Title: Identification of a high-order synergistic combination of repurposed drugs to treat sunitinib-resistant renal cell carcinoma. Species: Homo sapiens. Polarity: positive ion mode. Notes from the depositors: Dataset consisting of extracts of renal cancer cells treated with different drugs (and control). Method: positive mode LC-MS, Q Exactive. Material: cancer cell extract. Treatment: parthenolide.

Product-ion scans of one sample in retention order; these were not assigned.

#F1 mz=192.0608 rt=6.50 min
{"mz": 68.9824, "int": 4}
{"mz": 82.0138, "int": 6}
{"mz": 86.9926, "int": 7}
{"mz": 100.0241, "int": 15}
{"mz": 105.0029, "int": 6}
{"mz": 110.0082, "int": 10}
{"mz": 118.0343, "int": 6}
{"mz": 128.0186, "int": 100}
{"mz": 146.0291, "int": 34}
{"mz": 151.0346, "int": 7}

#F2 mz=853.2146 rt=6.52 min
{"mz": 73.0470, "int": 21}
{"mz": 79.0299, "int": 6}
{"mz": 91.0573, "int": 28}
{"mz": 93.0536, "int": 9}
{"mz": 287.0061, "int": 9}
{"mz": 301.0561, "int": 7}
{"mz": 853.2203, "int": 100}

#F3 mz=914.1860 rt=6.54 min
{"mz": 73.0470, "int": 6}
{"mz": 91.0572, "int": 17}
{"mz": 285.1671, "int": 4}
{"mz": 299.0602, "int": 4}
{"mz": 373.0959, "int": 5}
{"mz": 374.0964, "int": 4}
{"mz": 914.1885, "int": 100}

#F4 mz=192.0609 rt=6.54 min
{"mz": 68.9824, "int": 6}
{"mz": 82.0139, "int": 7}
{"mz": 86.9927, "int": 8}
{"mz": 100.0241, "int": 18}
{"mz": 105.0029, "int": 7}
{"mz": 110.0082, "int": 11}
{"mz": 118.0344, "int": 8}
{"mz": 128.0186, "int": 100}
{"mz": 129.0195, "int": 2}
{"mz": 146.0291, "int": 32}
{"mz": 151.0345, "int": 7}

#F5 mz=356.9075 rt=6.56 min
{"mz": 53.9154, "int": 4}
{"mz": 57.9857, "int": 4}
{"mz": 90.9765, "int": 100}
{"mz": 107.9762, "int": 4}
{"mz": 119.9645, "int": 4}
{"mz": 215.9747, "int": 5}
{"mz": 220.9334, "int": 54}
{"mz": 288.9207, "int": 57}
{"mz": 334.7361, "int": 5}

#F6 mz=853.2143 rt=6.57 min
{"mz": 73.0470, "int": 13}
{"mz": 83.9388, "int": 5}
{"mz": 86.9594, "int": 5}
{"mz": 91.0574, "int": 36}
{"mz": 134.0464, "int": 5}
{"mz": 155.0000, "int": 6}
{"mz": 301.0580, "int": 8}
{"mz": 317.0009, "int": 6}
{"mz": 356.0702, "int": 9}
{"mz": 361.4102, "int": 6}
{"mz": 364.1161, "int": 6}
{"mz": 456.1015, "int": 6}
{"mz": 513.7294, "int": 6}
{"mz": 550.3041, "int": 6}
{"mz": 853.2231, "int": 100}

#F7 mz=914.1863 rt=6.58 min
{"mz": 73.0471, "int": 7}
{"mz": 78.9392, "int": 3}
{"mz": 83.9621, "int": 3}
{"mz": 91.0574, "int": 13}
{"mz": 194.0768, "int": 3}
{"mz": 226.0425, "int": 3}
{"mz": 287.0042, "int": 6}
{"mz": 288.0086, "int": 4}
{"mz": 289.0088, "int": 4}
{"mz": 301.0564, "int": 6}
{"mz": 329.7186, "int": 3}
{"mz": 357.0705, "int": 4}
{"mz": 358.0695, "int": 4}
{"mz": 359.0687, "int": 3}
{"mz": 775.0362, "int": 3}
{"mz": 812.1245, "int": 3}
{"mz": 914.1909, "int": 100}

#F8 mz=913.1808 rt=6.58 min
{"mz": 73.0470, "int": 19}
{"mz": 75.0438, "int": 4}
{"mz": 91.0573, "int": 37}
{"mz": 93.0544, "int": 9}
{"mz": 167.0546, "int": 6}
{"mz": 225.0421, "int": 6}
{"mz": 285.0091, "int": 10}
{"mz": 286.0110, "int": 5}
{"mz": 287.0069, "int": 9}
{"mz": 288.0069, "int": 3}
{"mz": 299.0614, "int": 8}
{"mz": 300.0616, "int": 6}
{"mz": 301.0569, "int": 13}
{"mz": 355.0709, "int": 8}
{"mz": 356.0717, "int": 7}
{"mz": 357.0687, "int": 11}
{"mz": 358.0674, "int": 7}
{"mz": 361.0255, "int": 10}
{"mz": 362.0251, "int": 3}
{"mz": 371.0999, "int": 4}
{"mz": 372.1009, "int": 5}
{"mz": 373.0983, "int": 13}
{"mz": 374.1008, "int": 5}
{"mz": 375.1017, "int": 4}
{"mz": 447.1187, "int": 6}
{"mz": 448.1170, "int": 3}
{"mz": 752.0937, "int": 3}
{"mz": 913.1884, "int": 100}

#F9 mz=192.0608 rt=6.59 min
{"mz": 68.9825, "int": 5}
{"mz": 82.0139, "int": 7}
{"mz": 86.9927, "int": 8}
{"mz": 100.0241, "int": 16}
{"mz": 105.0030, "int": 7}
{"mz": 110.0082, "int": 9}
{"mz": 118.0344, "int": 7}
{"mz": 128.0186, "int": 100}
{"mz": 146.0292, "int": 31}
{"mz": 151.0345, "int": 6}
{"mz": 151.0974, "int": 2}

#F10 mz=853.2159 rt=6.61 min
{"mz": 73.0471, "int": 14}
{"mz": 91.0573, "int": 25}
{"mz": 92.0566, "int": 5}
{"mz": 167.0557, "int": 8}
{"mz": 225.0422, "int": 6}
{"mz": 253.0197, "int": 5}
{"mz": 285.0084, "int": 9}
{"mz": 287.0065, "int": 9}
{"mz": 301.0583, "int": 9}
{"mz": 304.8410, "int": 5}
{"mz": 347.3352, "int": 5}
{"mz": 356.0685, "int": 7}
{"mz": 357.0675, "int": 14}
{"mz": 373.1002, "int": 7}
{"mz": 400.7769, "int": 5}
{"mz": 853.2239, "int": 100}

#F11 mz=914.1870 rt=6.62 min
{"mz": 66.0686, "int": 3}
{"mz": 73.0471, "int": 11}
{"mz": 91.0574, "int": 17}
{"mz": 93.0544, "int": 5}
{"mz": 167.0550, "int": 6}
{"mz": 173.8791, "int": 3}
{"mz": 208.7995, "int": 3}
{"mz": 227.0413, "int": 3}
{"mz": 286.0098, "int": 3}
{"mz": 287.0062, "int": 4}
{"mz": 299.0606, "int": 4}
{"mz": 301.0588, "int": 3}
{"mz": 302.0601, "int": 4}
{"mz": 306.1080, "int": 3}
{"mz": 328.7018, "int": 3}
{"mz": 356.0722, "int": 3}
{"mz": 357.8324, "int": 3}
{"mz": 358.0667, "int": 3}
{"mz": 361.0244, "int": 3}
{"mz": 667.4797, "int": 3}
{"mz": 744.4255, "int": 3}
{"mz": 769.9144, "int": 4}
{"mz": 914.1899, "int": 100}

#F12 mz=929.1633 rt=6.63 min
{"mz": 99.0845, "int": 4}
{"mz": 150.9655, "int": 4}
{"mz": 312.8880, "int": 4}
{"mz": 550.1801, "int": 5}
{"mz": 646.7625, "int": 5}
{"mz": 754.0636, "int": 5}
{"mz": 784.8263, "int": 6}
{"mz": 790.5549, "int": 5}
{"mz": 893.3730, "int": 5}
{"mz": 929.1634, "int": 100}

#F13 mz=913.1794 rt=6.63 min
{"mz": 73.0471, "int": 18}
{"mz": 91.0573, "int": 30}
{"mz": 93.0542, "int": 5}
{"mz": 167.0556, "int": 3}
{"mz": 225.0611, "int": 3}
{"mz": 227.0396, "int": 5}
{"mz": 285.0092, "int": 9}
{"mz": 286.0108, "int": 4}
{"mz": 287.0080, "int": 10}
{"mz": 288.0055, "int": 5}
{"mz": 299.0624, "int": 9}
{"mz": 300.0600, "int": 5}
{"mz": 301.0575, "int": 11}
{"mz": 355.0695, "int": 6}
{"mz": 356.0708, "int": 7}
{"mz": 357.0681, "int": 10}
{"mz": 358.0688, "int": 6}
{"mz": 359.0296, "int": 3}
{"mz": 360.0270, "int": 3}
{"mz": 361.0251, "int": 5}
{"mz": 371.1015, "int": 4}
{"mz": 372.1014, "int": 3}
{"mz": 373.0981, "int": 10}
{"mz": 374.0989, "int": 4}
{"mz": 431.0872, "int": 5}
{"mz": 447.1191, "int": 6}
{"mz": 448.1181, "int": 3}
{"mz": 913.1894, "int": 100}

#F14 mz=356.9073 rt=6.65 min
{"mz": 82.9829, "int": 2}
{"mz": 90.9766, "int": 100}
{"mz": 220.9336, "int": 41}
{"mz": 288.9203, "int": 56}
{"mz": 315.3387, "int": 3}
{"mz": 338.8681, "int": 4}

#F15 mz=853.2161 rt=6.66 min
{"mz": 73.0471, "int": 13}
{"mz": 86.0414, "int": 4}
{"mz": 91.0572, "int": 33}
{"mz": 93.0543, "int": 4}
{"mz": 107.9196, "int": 4}
{"mz": 107.9384, "int": 4}
{"mz": 112.1144, "int": 5}
{"mz": 167.0535, "int": 6}
{"mz": 173.8360, "int": 4}
{"mz": 225.0402, "int": 6}
{"mz": 276.3046, "int": 5}
{"mz": 285.0084, "int": 12}
{"mz": 286.0086, "int": 9}
{"mz": 287.0031, "int": 6}
{"mz": 299.0612, "int": 8}
{"mz": 301.0580, "int": 7}
{"mz": 309.2190, "int": 5}
{"mz": 355.0678, "int": 4}
{"mz": 357.0672, "int": 9}
{"mz": 361.0235, "int": 7}
{"mz": 362.0266, "int": 5}
{"mz": 372.0996, "int": 6}
{"mz": 373.0942, "int": 8}
{"mz": 375.0904, "int": 6}
{"mz": 397.3810, "int": 5}
{"mz": 500.7469, "int": 6}
{"mz": 553.5552, "int": 5}
{"mz": 853.2240, "int": 100}

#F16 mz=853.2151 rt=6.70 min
{"mz": 73.0470, "int": 12}
{"mz": 75.0811, "int": 3}
{"mz": 91.0573, "int": 26}
{"mz": 198.8221, "int": 5}
{"mz": 224.0617, "int": 5}
{"mz": 225.0413, "int": 4}
{"mz": 285.0084, "int": 7}
{"mz": 287.0054, "int": 5}
{"mz": 299.0611, "int": 6}
{"mz": 300.0601, "int": 5}
{"mz": 301.0579, "int": 6}
{"mz": 304.3329, "int": 3}
{"mz": 321.7120, "int": 3}
{"mz": 321.7546, "int": 4}
{"mz": 356.0691, "int": 5}
{"mz": 357.0657, "int": 6}
{"mz": 358.0667, "int": 4}
{"mz": 362.0282, "int": 3}
{"mz": 371.1006, "int": 4}
{"mz": 372.1007, "int": 7}
{"mz": 373.0954, "int": 5}
{"mz": 374.1005, "int": 5}
{"mz": 582.8646, "int": 4}
{"mz": 737.9670, "int": 4}
{"mz": 853.2232, "int": 100}

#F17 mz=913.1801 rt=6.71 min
{"mz": 73.0470, "int": 18}
{"mz": 91.0573, "int": 38}
{"mz": 93.0542, "int": 4}
{"mz": 167.0551, "int": 6}
{"mz": 223.0634, "int": 4}
{"mz": 225.0425, "int": 6}
{"mz": 226.0427, "int": 4}
{"mz": 285.0066, "int": 10}
{"mz": 287.0064, "int": 10}
{"mz": 288.0059, "int": 3}
{"mz": 299.0588, "int": 10}
{"mz": 300.0613, "int": 5}
{"mz": 301.0591, "int": 12}
{"mz": 302.0584, "int": 5}
{"mz": 355.0699, "int": 4}
{"mz": 356.0706, "int": 6}
{"mz": 357.0677, "int": 9}
{"mz": 358.0671, "int": 9}
{"mz": 360.0298, "int": 4}
{"mz": 361.0262, "int": 5}
{"mz": 371.1022, "int": 4}
{"mz": 372.1000, "int": 4}
{"mz": 373.0992, "int": 9}
{"mz": 374.0996, "int": 5}
{"mz": 432.0870, "int": 4}
{"mz": 447.1189, "int": 4}
{"mz": 449.1156, "int": 4}
{"mz": 913.1898, "int": 100}

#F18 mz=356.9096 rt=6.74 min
{"mz": 90.9771, "int": 100}
{"mz": 211.9666, "int": 6}
{"mz": 220.9342, "int": 42}
{"mz": 284.8628, "int": 5}
{"mz": 288.9208, "int": 53}

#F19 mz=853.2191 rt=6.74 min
{"mz": 69.8933, "int": 5}
{"mz": 73.0473, "int": 19}
{"mz": 75.0440, "int": 6}
{"mz": 91.0576, "int": 29}
{"mz": 167.0556, "int": 5}
{"mz": 184.0729, "int": 8}
{"mz": 225.0430, "int": 7}
{"mz": 227.0398, "int": 5}
{"mz": 285.0097, "int": 5}
{"mz": 286.0103, "int": 6}
{"mz": 299.0600, "int": 7}
{"mz": 301.0598, "int": 13}
{"mz": 356.0718, "int": 8}
{"mz": 357.0693, "int": 8}
{"mz": 358.0688, "int": 7}
{"mz": 361.0254, "int": 5}
{"mz": 373.1027, "int": 6}
{"mz": 490.9755, "int": 5}
{"mz": 853.2255, "int": 100}

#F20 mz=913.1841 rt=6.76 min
{"mz": 73.0475, "int": 15}
{"mz": 91.0577, "int": 32}
{"mz": 93.0545, "int": 4}
{"mz": 114.0735, "int": 3}
{"mz": 167.0561, "int": 7}
{"mz": 225.0428, "int": 4}
{"mz": 226.0460, "int": 3}
{"mz": 227.0411, "int": 4}
{"mz": 285.0100, "int": 4}
{"mz": 286.0110, "int": 5}
{"mz": 287.0086, "int": 9}
{"mz": 299.0628, "int": 8}
{"mz": 300.0633, "int": 6}
{"mz": 301.0605, "int": 7}
{"mz": 302.0630, "int": 4}
{"mz": 355.0711, "int": 4}
{"mz": 356.0725, "int": 4}
{"mz": 357.0693, "int": 8}
{"mz": 358.0718, "int": 4}
{"mz": 359.0282, "int": 3}
{"mz": 359.0679, "int": 3}
{"mz": 361.0268, "int": 4}
{"mz": 362.0279, "int": 4}
{"mz": 371.1037, "int": 3}
{"mz": 372.1042, "int": 6}
{"mz": 373.1010, "int": 9}
{"mz": 374.1002, "int": 7}
{"mz": 913.1939, "int": 100}

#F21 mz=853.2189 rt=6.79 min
{"mz": 73.0475, "int": 17}
{"mz": 91.0577, "int": 29}
{"mz": 93.0544, "int": 6}
{"mz": 193.8197, "int": 6}
{"mz": 211.7783, "int": 5}
{"mz": 276.9591, "int": 5}
{"mz": 299.0611, "int": 7}
{"mz": 301.0599, "int": 7}
{"mz": 357.0688, "int": 11}
{"mz": 372.9384, "int": 5}
{"mz": 373.1029, "int": 7}
{"mz": 533.9532, "int": 6}
{"mz": 544.8850, "int": 6}
{"mz": 853.2265, "int": 100}

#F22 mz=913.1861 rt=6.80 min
{"mz": 73.0474, "int": 16}
{"mz": 91.0578, "int": 35}
{"mz": 92.0571, "int": 3}
{"mz": 93.0548, "int": 3}
{"mz": 223.0655, "int": 4}
{"mz": 225.0431, "int": 7}
{"mz": 227.0414, "int": 4}
{"mz": 285.0110, "int": 8}
{"mz": 286.0117, "int": 7}
{"mz": 287.0088, "int": 8}
{"mz": 288.0098, "int": 4}
{"mz": 299.0625, "int": 9}
{"mz": 300.0633, "int": 6}
{"mz": 301.0607, "int": 10}
{"mz": 302.0592, "int": 3}
{"mz": 355.0721, "int": 5}
{"mz": 356.0728, "int": 8}
{"mz": 357.0679, "int": 11}
{"mz": 358.0690, "int": 6}
{"mz": 359.0298, "int": 4}
{"mz": 361.0294, "int": 5}
{"mz": 362.0271, "int": 4}
{"mz": 372.1047, "int": 6}
{"mz": 373.1005, "int": 10}
{"mz": 374.1020, "int": 7}
{"mz": 447.1151, "int": 3}
{"mz": 494.5694, "int": 7}
{"mz": 913.1941, "int": 100}

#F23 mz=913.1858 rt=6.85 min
{"mz": 73.0475, "int": 15}
{"mz": 91.0579, "int": 31}
{"mz": 93.0549, "int": 5}
{"mz": 167.0560, "int": 8}
{"mz": 225.0424, "int": 5}
{"mz": 227.0416, "int": 3}
{"mz": 285.0104, "int": 6}
{"mz": 286.0120, "int": 6}
{"mz": 287.0077, "int": 9}
{"mz": 299.0633, "int": 8}
{"mz": 300.0635, "int": 7}
{"mz": 301.0619, "int": 7}
{"mz": 302.0603, "int": 4}
{"mz": 355.0727, "int": 5}
{"mz": 356.0735, "int": 6}
{"mz": 357.0686, "int": 10}
{"mz": 358.0717, "int": 5}
{"mz": 359.0287, "int": 3}
{"mz": 360.0301, "int": 3}
{"mz": 361.0273, "int": 5}
{"mz": 363.0295, "int": 3}
{"mz": 371.1029, "int": 4}
{"mz": 372.1030, "int": 4}
{"mz": 373.1013, "int": 9}
{"mz": 374.1010, "int": 5}
{"mz": 375.0968, "int": 3}
{"mz": 446.1223, "int": 3}
{"mz": 913.1946, "int": 100}

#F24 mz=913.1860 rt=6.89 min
{"mz": 73.0474, "int": 17}
{"mz": 91.0579, "int": 24}
{"mz": 93.0548, "int": 5}
{"mz": 167.0564, "int": 5}
{"mz": 169.0541, "int": 3}
{"mz": 223.0638, "int": 4}
{"mz": 225.0439, "int": 5}
{"mz": 226.0438, "int": 4}
{"mz": 227.0412, "int": 5}
{"mz": 285.0117, "int": 7}
{"mz": 286.0114, "int": 5}
{"mz": 287.0089, "int": 7}
{"mz": 299.0604, "int": 8}
{"mz": 300.0642, "int": 6}
{"mz": 301.0589, "int": 11}
{"mz": 302.0618, "int": 4}
{"mz": 355.0718, "int": 5}
{"mz": 356.0738, "int": 6}
{"mz": 357.0689, "int": 11}
{"mz": 358.0689, "int": 5}
{"mz": 361.0296, "int": 5}
{"mz": 362.0294, "int": 3}
{"mz": 371.1037, "int": 6}
{"mz": 372.1050, "int": 4}
{"mz": 373.1007, "int": 9}
{"mz": 374.1029, "int": 4}
{"mz": 431.0886, "int": 5}
{"mz": 913.1943, "int": 100}

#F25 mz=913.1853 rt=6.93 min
{"mz": 73.0475, "int": 15}
{"mz": 91.0579, "int": 34}
{"mz": 93.0546, "int": 5}
{"mz": 167.0559, "int": 5}
{"mz": 223.0650, "int": 4}
{"mz": 225.0436, "int": 5}
{"mz": 226.0449, "int": 4}
{"mz": 227.0415, "int": 4}
{"mz": 285.0083, "int": 8}
{"mz": 286.0096, "int": 6}
{"mz": 287.0061, "int": 8}
{"mz": 288.0092, "int": 6}
{"mz": 299.0608, "int": 11}
{"mz": 300.0642, "int": 6}
{"mz": 301.0603, "int": 11}
{"mz": 302.0611, "int": 4}
{"mz": 355.0716, "int": 4}
{"mz": 356.0742, "int": 6}
{"mz": 357.0694, "int": 11}
{"mz": 358.0686, "int": 7}
{"mz": 359.0296, "int": 4}
{"mz": 361.0301, "int": 6}
{"mz": 371.1028, "int": 5}
{"mz": 372.1036, "int": 5}
{"mz": 373.1019, "int": 8}
{"mz": 374.1014, "int": 5}
{"mz": 447.1196, "int": 5}
{"mz": 913.1947, "int": 100}

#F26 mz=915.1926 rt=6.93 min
{"mz": 73.0475, "int": 2}
{"mz": 91.0579, "int": 5}
{"mz": 215.8567, "int": 2}
{"mz": 301.0620, "int": 2}
{"mz": 357.0699, "int": 2}
{"mz": 373.1002, "int": 3}
{"mz": 375.1010, "int": 2}
{"mz": 395.8780, "int": 2}
{"mz": 397.1130, "int": 2}
{"mz": 518.8488, "int": 2}
{"mz": 895.0463, "int": 2}
{"mz": 915.1937, "int": 100}

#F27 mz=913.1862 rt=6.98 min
{"mz": 73.0475, "int": 17}
{"mz": 91.0579, "int": 33}
{"mz": 92.0573, "int": 4}
{"mz": 93.0548, "int": 5}
{"mz": 167.0560, "int": 7}
{"mz": 223.0656, "int": 3}
{"mz": 225.0437, "int": 7}
{"mz": 227.0415, "int": 4}
{"mz": 285.0080, "int": 10}
{"mz": 286.0095, "int": 7}
{"mz": 287.0074, "int": 10}
{"mz": 299.0600, "int": 7}
{"mz": 300.0621, "int": 6}
{"mz": 301.0598, "int": 10}
{"mz": 302.0617, "int": 5}
{"mz": 355.0714, "int": 5}
{"mz": 356.0728, "int": 5}
{"mz": 357.0688, "int": 11}
{"mz": 358.0691, "int": 6}
{"mz": 359.0283, "int": 3}
{"mz": 361.0260, "int": 7}
{"mz": 362.0299, "int": 5}
{"mz": 371.1048, "int": 5}
{"mz": 372.1043, "int": 6}
{"mz": 373.1000, "int": 10}
{"mz": 374.1013, "int": 4}
{"mz": 431.0886, "int": 4}
{"mz": 913.1943, "int": 100}

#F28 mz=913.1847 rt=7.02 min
{"mz": 73.0474, "int": 16}
{"mz": 91.0578, "int": 34}
{"mz": 93.0548, "int": 4}
{"mz": 167.0556, "int": 6}
{"mz": 224.0652, "int": 4}
{"mz": 225.0440, "int": 4}
{"mz": 227.0409, "int": 5}
{"mz": 285.0092, "int": 7}
{"mz": 286.0107, "int": 6}
{"mz": 287.0067, "int": 10}
{"mz": 299.0607, "int": 10}
{"mz": 300.0612, "int": 7}
{"mz": 301.0584, "int": 11}
{"mz": 302.0614, "int": 4}
{"mz": 355.0715, "int": 5}
{"mz": 356.0710, "int": 5}
{"mz": 357.0690, "int": 10}
{"mz": 358.0701, "int": 4}
{"mz": 361.0289, "int": 5}
{"mz": 362.0290, "int": 4}
{"mz": 371.1031, "int": 4}
{"mz": 372.1021, "int": 5}
{"mz": 373.1007, "int": 8}
{"mz": 374.1007, "int": 5}
{"mz": 375.0983, "int": 4}
{"mz": 447.1198, "int": 3}
{"mz": 448.1211, "int": 3}
{"mz": 913.1947, "int": 100}

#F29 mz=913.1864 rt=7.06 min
{"mz": 73.0475, "int": 18}
{"mz": 91.0579, "int": 29}
{"mz": 93.0548, "int": 5}
{"mz": 167.0562, "int": 6}
{"mz": 225.0434, "int": 5}
{"mz": 226.0435, "int": 3}
{"mz": 227.0413, "int": 4}
{"mz": 285.0082, "int": 8}
{"mz": 286.0118, "int": 5}
{"mz": 287.0079, "int": 8}
{"mz": 299.0605, "int": 9}
{"mz": 300.0625, "int": 7}
{"mz": 301.0604, "int": 8}
{"mz": 302.0621, "int": 3}
{"mz": 355.0714, "int": 6}
{"mz": 356.0720, "int": 7}
{"mz": 357.0679, "int": 10}
{"mz": 358.0735, "int": 6}
{"mz": 359.0693, "int": 3}
{"mz": 361.0269, "int": 8}
{"mz": 362.0298, "int": 4}
{"mz": 371.1038, "int": 4}
{"mz": 372.1034, "int": 6}
{"mz": 373.1006, "int": 9}
{"mz": 374.1030, "int": 5}
{"mz": 447.1209, "int": 5}
{"mz": 448.1197, "int": 3}
{"mz": 913.1948, "int": 100}

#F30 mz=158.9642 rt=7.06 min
{"mz": 58.0661, "int": 2}
{"mz": 66.0346, "int": 2}
{"mz": 72.0817, "int": 3}
{"mz": 90.9771, "int": 100}
{"mz": 98.9697, "int": 2}
{"mz": 114.8546, "int": 2}
{"mz": 118.0400, "int": 3}
{"mz": 122.1396, "int": 2}
